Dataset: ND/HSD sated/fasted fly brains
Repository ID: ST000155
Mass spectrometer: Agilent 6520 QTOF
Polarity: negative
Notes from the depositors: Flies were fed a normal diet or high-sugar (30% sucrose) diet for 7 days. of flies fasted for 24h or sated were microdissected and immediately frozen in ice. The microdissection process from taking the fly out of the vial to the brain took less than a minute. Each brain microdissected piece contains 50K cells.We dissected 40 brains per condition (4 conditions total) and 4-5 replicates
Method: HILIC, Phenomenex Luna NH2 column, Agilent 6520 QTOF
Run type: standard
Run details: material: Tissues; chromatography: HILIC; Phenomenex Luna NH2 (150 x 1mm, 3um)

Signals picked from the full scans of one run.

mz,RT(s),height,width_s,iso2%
351.220,335,2.3e3,26,-
174.955,336,2.2e3,206,-
192.902,340,1.4e3,33,-
292.890,343,1.5e3,34,-
253.217,346,1.4e3,28,-
248.972,352,7.2e3,86,-
241.217,352,6.6e3,34,-
132.936,358,1.8e3,178,-
968.000,359,1.8e3,114,-
1041.043,360,5.6e3,4,-
691.978,360,1.6e3,11,-
292.892,364,1.5e3,28,-
247.045,371,2.0e3,15,-
227.201,373,1.2e4,42,-
313.217,378,4.4e3,44,-
303.232,378,2.4e3,34,-
228.204,378,2.3e3,31,-
301.217,380,1.6e3,81,-
301.215,381,1.3e3,39,-
156.948,389,1.8e3,67,-
247.048,391,2.0e3,21,-
270.877,393,1.7e3,8,-
213.185,395,2.0e3,40,-
233.044,405,1.5e3,59,-
299.202,411,7.1e3,30,-
292.889,414,1.4e3,85,-
270.880,415,1.5e3,31,-
300.205,416,1.9e3,27,-
210.924,419,2.6e3,47,-
248.972,420,4.9e3,142,-
233.044,421,1.5e3,39,-
208.070,423,1.6e3,168,-
199.170,429,7.0e3,27,-
193.053,438,1.4e3,100,-
247.045,448,2.1e3,87,-
270.883,449,1.7e3,10,-
210.924,461,2.5e3,45,-
1040.039,463,2.1e4,4,5
1002.922,463,2.6e3,27,-
176.043,464,1.5e3,10,-
293.175,466,1.8e3,16,-
247.048,471,1.6e3,15,-
156.949,474,1.7e3,79,-
171.138,480,6.0e3,13,-
237.080,482,4.0e3,11,-
210.924,485,2.2e3,25,-
691.978,487,1.8e3,4,-
1040.039,495,2.6e4,4,5
120.039,495,1.6e3,13,-
171.138,496,1.5e3,42,-
270.880,503,1.5e3,96,-
157.123,504,9.6e3,13,-
233.045,504,1.5e3,28,-
210.924,506,2.2e3,7,-
247.048,507,1.9e3,18,-
156.948,511,1.8e3,48,-
207.012,514,1.6e3,10,-
194.937,516,2.5e3,11,-
210.924,519,2.4e3,22,-
247.045,521,1.8e3,11,-
143.107,524,3.4e3,13,-
283.264,524,1.8e3,69,-
110.976,526,2.6e3,8,-
247.049,530,2.0e3,16,-
285.099,533,2.2e3,179,-
1040.039,536,2.3e4,4,4
194.939,536,2.7e3,436,-
288.908,536,1.5e3,54,-
138.941,536,1.4e3,67,-
233.043,536,1.4e3,21,-
208.072,537,1.3e3,15,-
270.881,544,1.4e3,12,-
210.922,554,1.7e3,10,-
283.262,555,1.5e3,25,-
247.046,560,1.4e3,12,-
258.920,563,1.5e3,64,-
210.924,567,2.1e3,48,-
1040.041,577,2.7e4,4,-
691.973,577,2.2e3,6,-
984.000,577,1.4e3,8,-
173.955,588,1.7e3,6,-
283.263,595,1.4e3,31,-
242.176,598,5.7e3,17,-
288.908,604,1.8e3,94,-
292.889,605,1.8e3,11,-
247.044,618,1.7e3,8,-
232.924,624,8.5e3,162,-
248.972,624,4.4e3,75,-
286.911,625,3.7e3,149,-
156.950,625,1.7e3,116,-
210.921,627,1.6e3,54,-
233.045,627,1.4e3,28,-
233.925,635,1.5e3,7,-
121.029,638,1.4e3,32,-
247.044,648,1.6e3,58,-
174.954,651,2.0e3,212,-
310.899,651,1.5e3,143,-
233.924,652,1.8e3,97,-
188.938,652,1.5e3,31,-
210.923,661,1.4e3,17,-
210.919,693,1.5e3,31,-
174.954,694,1.9e3,12,-
122.967,721,2.8e3,76,-
1041.042,722,2.6e3,8,-
880.022,722,1.9e3,90,-
156.954,724,2.1e3,15,-
294.901,730,2.1e3,53,-
188.938,732,5.5e3,66,-
194.939,732,3.1e3,175,-
254.959,732,2.3e3,35,-
176.928,732,1.7e3,49,-
228.931,734,1.8e3,47,-
98.952,739,1.9e3,116,-
174.953,740,1.4e3,18,-
134.972,741,1.5e3,103,-
116.963,742,4.7e3,147,-
176.983,743,6.4e3,95,-
59.015,743,5.0e3,80,-
138.942,743,1.9e3,146,-
141.016,744,1.5e4,82,-
204.912,744,2.4e3,87,-
198.963,744,1.9e3,72,-
254.958,746,2.6e3,16,-
94.981,756,1.5e3,93,-
254.959,763,2.2e3,70,-
174.950,779,1.5e3,9,-
292.892,801,2.0e3,39,-
310.894,803,1.3e3,23,-
155.948,804,1.7e3,24,-
292.895,807,1.8e3,7,-
286.913,810,1.9e3,10,-
234.922,819,1.6e3,7,-
255.233,836,1.7e3,52,-
210.920,848,2.0e3,32,-
174.955,849,2.7e3,64,-
258.921,850,1.8e3,48,-
248.972,866,2.4e3,150,-
136.937,868,5.5e3,332,-
173.957,870,3.3e3,353,-
174.955,870,2.8e3,167,-
155.946,872,2.6e3,178,-
156.948,872,2.1e3,190,-
214.916,872,1.5e3,12,-
247.043,873,1.4e3,26,-
210.918,874,2.9e3,67,-
258.920,887,2.2e3,68,-
192.902,897,2.0e3,126,-
214.914,902,1.4e3,26,-
270.881,903,1.9e3,101,-
957.969,907,1.8e3,279,-
132.936,914,3.1e3,192,-
210.920,914,3.0e3,77,-
114.926,926,1.7e3,122,-
214.914,926,1.7e3,25,-
194.936,926,1.5e3,9,-
247.042,935,1.4e3,48,-
293.890,942,1.5e3,60,-
214.913,952,1.7e3,14,-
562.035,955,3.7e3,13,-
540.053,956,4.1e4,13,5
662.101,956,2.3e4,13,8
578.009,956,7.8e3,13,13
806.988,959,2.7e3,165,-
214.912,971,1.8e3,12,-
705.996,971,1.6e3,7,-
214.915,972,1.8e3,18,-
287.910,974,1.6e3,71,-
214.916,991,1.6e3,10,-
210.925,994,2.9e3,55,-
352.857,994,1.6e3,72,-
192.903,996,1.5e3,57,-
287.912,1007,1.9e3,86,-
270.884,1007,1.5e3,45,-
234.921,1009,3.0e3,7,-
214.914,1009,2.1e3,33,-
364.889,1011,3.7e3,198,-
310.902,1014,4.5e3,225,-
366.887,1017,2.2e3,116,-
287.913,1017,1.5e3,13,-
234.923,1018,4.0e3,239,-
196.904,1018,1.5e3,90,-
232.924,1020,2.3e4,257,-
214.914,1028,1.8e3,38,-
294.889,1028,1.7e3,103,-
248.972,1031,1.4e3,65,-
286.912,1032,1.0e4,207,-
274.879,1037,1.4e3,15,-
288.909,1050,4.9e3,207,-
210.929,1051,3.2e3,122,-
397.863,1051,1.4e3,26,-
233.924,1052,4.3e3,232,-
214.916,1057,1.6e3,23,-
214.914,1061,1.7e3,72,-
294.887,1078,1.4e3,7,-
880.022,1095,1.5e3,90,-
312.904,1096,1.6e3,69,27
255.232,1098,1.3e3,53,-
208.935,1101,6.0e3,158,-
312.904,1105,1.7e3,38,-
258.921,1108,4.9e3,95,-
